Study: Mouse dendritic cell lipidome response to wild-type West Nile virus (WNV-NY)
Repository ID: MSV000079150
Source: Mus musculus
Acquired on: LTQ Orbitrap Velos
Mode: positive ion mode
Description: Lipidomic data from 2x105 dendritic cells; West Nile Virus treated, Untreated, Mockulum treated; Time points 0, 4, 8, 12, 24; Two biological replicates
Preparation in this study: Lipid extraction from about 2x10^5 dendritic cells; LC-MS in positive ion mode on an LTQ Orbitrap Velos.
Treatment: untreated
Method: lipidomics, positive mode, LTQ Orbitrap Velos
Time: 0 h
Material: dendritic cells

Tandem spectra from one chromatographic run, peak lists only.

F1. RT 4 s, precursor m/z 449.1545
* 449.153	282
* 393.091	999
* 337.027	501
* 260.996	148

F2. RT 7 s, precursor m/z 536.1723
* 415.042	202
* 359.032	137
* 344.980	297
* 341.022	49
* 326.969	43
* 299.065	999
* 281.054	432
* 239.097	78
* 225.045	65
* 223.066	84
* 221.086	83
* 167.057	270
* 149.046	554

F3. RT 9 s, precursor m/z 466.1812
* 450.011	45
* 449.140	999
* 448.095	197
* 435.316	61
* 434.198	273
* 421.148	125
* 410.157	43

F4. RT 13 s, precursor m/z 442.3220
* 425.284	221
* 386.248	367
* 369.221	146
* 368.229	118
* 323.189	295
* 292.172	103
* 285.135	999
* 267.125	977
* 210.752	114
* 175.169	120
* 149.061	147
* 134.829	107
* 128.954	113

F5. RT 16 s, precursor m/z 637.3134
* 637.314	54
* 581.249	999
* 525.185	713
* 469.123	162
* 393.090	590
* 337.027	459
* 295.112	56
* 239.049	58
* 147.119	108

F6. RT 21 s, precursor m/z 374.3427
* 358.714	54
* 357.990	65
* 357.124	244
* 356.179	470
* 342.293	137
* 339.303	58
* 336.310	198
* 330.060	85
* 329.199	999
* 328.254	92
* 324.398	57
* 319.151	58
* 315.318	62
* 313.204	57
* 311.195	689
* 304.808	113
* 293.365	125
* 255.222	73

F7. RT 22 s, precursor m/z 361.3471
* 344.132	150
* 343.155	653
* 325.276	69
* 316.300	999
* 289.162	62
* 273.041	83

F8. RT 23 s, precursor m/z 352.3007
* 335.197	349
* 334.270	999
* 320.142	168
* 311.042	50
* 307.289	260
* 294.190	464
* 293.052	71
* 292.264	62
* 289.212	218
* 281.190	48
* 273.944	53
* 255.201	52
* 231.165	46
* 209.165	51
* 203.210	47
* 183.004	71
* 165.148	55
* 137.129	57

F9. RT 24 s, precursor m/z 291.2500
* 275.224	64
* 274.239	556
* 273.195	999
* 263.262	105
* 259.195	160
* 256.221	99
* 255.266	151
* 249.162	56
* 245.235	128
* 227.143	41
* 221.129	393
* 209.149	54
* 178.992	63
* 165.144	61
* 153.086	67
* 151.004	77
* 121.111	69
* 89.077	44

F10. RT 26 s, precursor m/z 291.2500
* 275.174	84
* 274.184	863
* 273.207	999
* 263.164	238
* 259.126	191
* 256.259	76
* 255.211	118
* 247.130	100
* 235.202	98
* 234.055	56
* 231.154	114
* 221.096	376
* 217.084	70
* 207.104	105
* 195.226	64
* 177.145	90
* 151.114	135
* 135.066	74

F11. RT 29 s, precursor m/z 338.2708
* 328.749	80
* 321.138	999
* 320.169	904
* 318.796	67
* 306.095	166
* 305.259	71
* 295.968	132
* 294.243	129
* 293.356	436
* 292.325	139
* 274.900	94
* 265.201	67
* 264.267	61
* 263.274	80
* 258.012	70
* 254.251	87
* 250.171	65
* 182.066	80

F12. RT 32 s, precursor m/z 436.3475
* 418.987	225
* 418.262	251
* 391.324	999
* 390.377	102
* 380.069	96
* 379.117	57
* 377.243	64
* 376.329	73
* 374.279	75
* 373.188	191
* 365.222	45
* 364.221	54
* 324.951	92
* 323.959	61
* 323.018	54
* 279.348	59
* 230.110	58
* 229.071	161
